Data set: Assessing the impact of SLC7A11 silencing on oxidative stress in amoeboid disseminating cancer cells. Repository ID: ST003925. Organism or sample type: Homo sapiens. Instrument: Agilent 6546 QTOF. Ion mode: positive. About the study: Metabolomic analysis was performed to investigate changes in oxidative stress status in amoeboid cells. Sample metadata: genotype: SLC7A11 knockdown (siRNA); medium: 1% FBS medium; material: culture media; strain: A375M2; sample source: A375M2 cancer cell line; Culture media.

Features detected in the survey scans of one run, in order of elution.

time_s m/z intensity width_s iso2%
961 563.370 1.2e4 15 -
961 389.179 6.3e3 7 -
961 402.316 6.0e3 5 -
962 1162.620 1.3e4 16 36
962 363.294 7.9e3 6 -
962 296.180 6.9e3 7 -
963 299.016 9.1e3 6 -
963 306.173 7.9e3 14 -
963 472.298 6.0e3 6 -
964 273.107 2.1e4 7 -
964 341.385 1.2e4 24 -
964 1178.609 6.2e3 9 -
965 664.194 3.7e4 15 17
965 326.374 1.6e4 11 -
966 247.128 2.9e4 7 -
966 277.249 2.4e4 21 -
973 265.102 1.4e4 7 -
973 538.246 9.2e3 7 -
973 353.199 7.2e3 6 -
974 352.335 7.0e3 37 -
975 455.220 1.3e4 11 -
976 271.185 1.3e4 9 -
977 789.240 2.8e4 14 22
977 486.161 7.6e3 6 -
977 1287.669 6.3e3 17 51
977 342.369 6.0e3 7 -
979 353.226 9.0e3 12 -
980 340.354 8.4e3 6 -
982 265.101 1.9e4 7 -
983 337.122 2.2e4 14 -
984 339.150 2.1e4 7 -
984 277.177 1.7e4 7 -
984 262.140 8.4e3 6 -
984 333.133 6.9e3 7 -
985 309.127 3.2e4 6 -
987 253.261 3.1e4 7 -
988 664.195 1.1e4 6 -
989 648.220 3.4e4 7 10
989 338.126 6.4e3 12 -
990 555.363 9.8e3 5 -
990 301.252 6.4e3 7 -
992 249.154 6.0e3 86 -
995 309.127 2.8e4 6 -
995 649.226 6.4e3 9 -
996 419.236 8.5e3 8 -
996 489.298 6.8e3 13 -
997 342.369 9.4e3 6 -
997 524.366 7.9e3 34 -
997 409.143 6.7e3 15 -
997 540.390 6.1e3 56 -
998 340.354 1.2e4 7 -
998 555.382 1.1e4 11 -
998 785.268 6.5e3 9 -
999 555.391 1.0e4 19 -
999 524.364 6.9e3 16 -
1000 769.296 2.5e4 9 17
1002 287.083 4.5e4 10 13
1002 447.121 9.2e3 5 -
1002 546.347 8.7e3 47 -
1003 927.661 7.9e3 19 -
1003 372.117 6.7e3 6 -
1003 1053.792 6.6e3 28 -
1003 898.313 6.0e3 21 -
1004 299.179 7.8e3 7 -
1008 619.192 8.9e3 8 -
1010 417.140 2.9e4 6 -
1010 419.156 2.1e4 5 -
1011 355.146 3.5e4 7 -
1011 311.182 3.5e4 6 7
1011 255.120 2.9e4 6 -
1011 209.115 1.9e4 6 -
1011 237.110 1.8e4 7 -
1011 555.379 1.2e4 14 -
1011 293.066 7.6e3 7 -
1012 349.131 9.8e3 7 -
1013 403.195 1.8e4 9 -
1014 515.277 1.4e4 22 -
1014 342.370 1.1e4 6 -
1014 917.594 6.4e3 11 -
1017 369.185 2.3e4 6 -
1017 374.323 1.9e4 6 -
1018 340.353 1.5e4 7 -
1018 555.374 1.1e4 10 -
1018 104.106 9.0e3 159 -
1019 277.175 8.0e3 8 -
1019 587.298 6.1e3 13 -
1020 879.711 6.6e3 6 -
1020 343.328 6.6e3 7 -
1021 451.160 3.3e4 5 -
1021 365.310 2.1e4 6 -
1021 789.242 1.2e4 7 22
1022 393.305 1.5e4 7 -
1022 449.145 1.3e4 6 -
1022 371.322 8.1e3 9 -
1022 393.205 6.1e3 69 -
1024 242.282 2.9e4 9 -
1028 258.277 1.3e4 6 -
1029 373.158 1.6e4 6 -
1029 372.362 6.4e3 39 -
1030 524.368 7.2e3 11 -
1031 319.055 1.7e4 10 18
1032 412.317 3.4e4 6 -
1033 507.194 1.1e4 8 -
1033 256.261 7.6e3 36 -
1035 342.370 1.7e4 6 -
1035 967.582 7.4e3 7 30
1035 256.298 6.9e3 7 -
1036 474.256 3.6e4 7 -
1036 951.590 2.3e4 6 25
1036 827.461 7.9e3 7 22
1036 554.593 7.0e3 200 -
1039 391.326 1.4e4 6 -
1039 618.246 7.6e3 9 -
1041 340.354 1.9e4 6 -
1042 329.133 8.3e3 7 -
1043 617.243 2.4e4 10 -
1044 395.164 1.9e4 14 -
1044 555.387 1.3e4 30 -
1046 339.151 1.2e4 6 -
1046 393.148 7.6e3 7 -
1047 339.117 2.4e4 7 12
1047 241.141 1.1e4 7 -
1047 107.084 8.5e3 7 -
1047 209.115 7.4e3 6 -
1047 269.136 7.1e3 7 -
1047 181.121 6.3e3 7 -
1047 329.226 6.1e3 9 -
1047 163.074 5.9e3 6 -
1048 453.168 1.7e4 7 -
1048 305.281 1.0e4 56 -
1049 135.079 7.0e3 7 -
1051 417.140 1.5e4 6 -
1052 321.128 2.7e4 6 -
1052 409.180 1.8e4 11 -
1052 555.390 1.3e4 22 -
1054 555.365 1.6e4 20 -
1054 963.499 6.8e3 7 -
1054 194.116 6.2e3 7 -
1056 335.216 9.0e3 14 -
1056 343.148 7.1e3 8 -
1057 919.471 2.6e4 6 16
1057 307.074 7.0e3 7 -
1058 449.145 7.3e3 6 -
1058 273.086 6.1e3 7 -
1059 411.195 3.2e4 18 -
1059 235.131 1.1e4 9 -
1059 318.313 8.9e3 5 -
1059 377.164 6.8e3 5 -
1060 399.145 4.5e4 6 5
1060 771.514 2.3e4 8 24
1060 913.546 1.1e4 6 32
1060 427.169 6.0e3 19 -
1061 281.293 7.1e3 7 -
1061 943.651 6.1e3 26 -
1063 118.085 7.8e3 74 -
1063 122.070 6.0e3 112 -
1064 451.190 9.1e3 7 -
1065 307.221 8.1e3 10 -
1065 249.107 6.5e3 8 -
1066 423.195 9.1e3 6 -
1066 342.370 7.7e3 7 -
1067 539.206 2.2e4 7 11
1067 315.154 1.5e4 8 -
1067 555.179 6.3e3 6 -
1068 310.232 1.1e4 7 -
1068 331.127 6.5e3 5 -
1068 337.231 6.4e3 8 -
1069 682.349 7.5e3 5 -
1070 407.164 1.2e4 7 -
1076 337.233 8.1e3 19 -
1077 507.217 8.1e3 10 -
1079 963.496 1.9e4 6 22
1080 429.237 2.9e4 65 12
1080 804.541 1.7e4 64 -
1080 493.242 1.4e4 5 -
1081 555.367 2.1e4 31 -
1081 943.653 1.0e4 33 -
1081 226.949 8.3e3 115 -
1081 300.287 7.6e3 7 -
1082 539.242 1.2e4 8 -
1082 425.284 8.5e3 12 -
1082 526.230 7.4e3 14 -
1082 430.385 6.9e3 13 -
1083 381.258 1.4e4 10 -
1083 471.230 1.0e4 6 -
1083 935.444 6.0e3 6 -
1084 516.375 7.2e3 5 -
1085 525.226 2.5e4 15 -
1085 520.247 1.1e4 6 -
1085 268.297 7.4e3 6 -
1086 451.169 1.3e4 6 18
1088 303.154 9.8e3 11 -
1088 580.336 7.2e3 7 -
1089 495.216 2.6e4 7 -
1091 283.261 1.4e4 8 -
1092 601.249 2.3e4 7 -
1092 303.060 7.9e3 7 -
1093 337.102 1.7e4 8 -
1094 853.511 1.7e4 7 22
1094 282.277 1.3e4 32 -
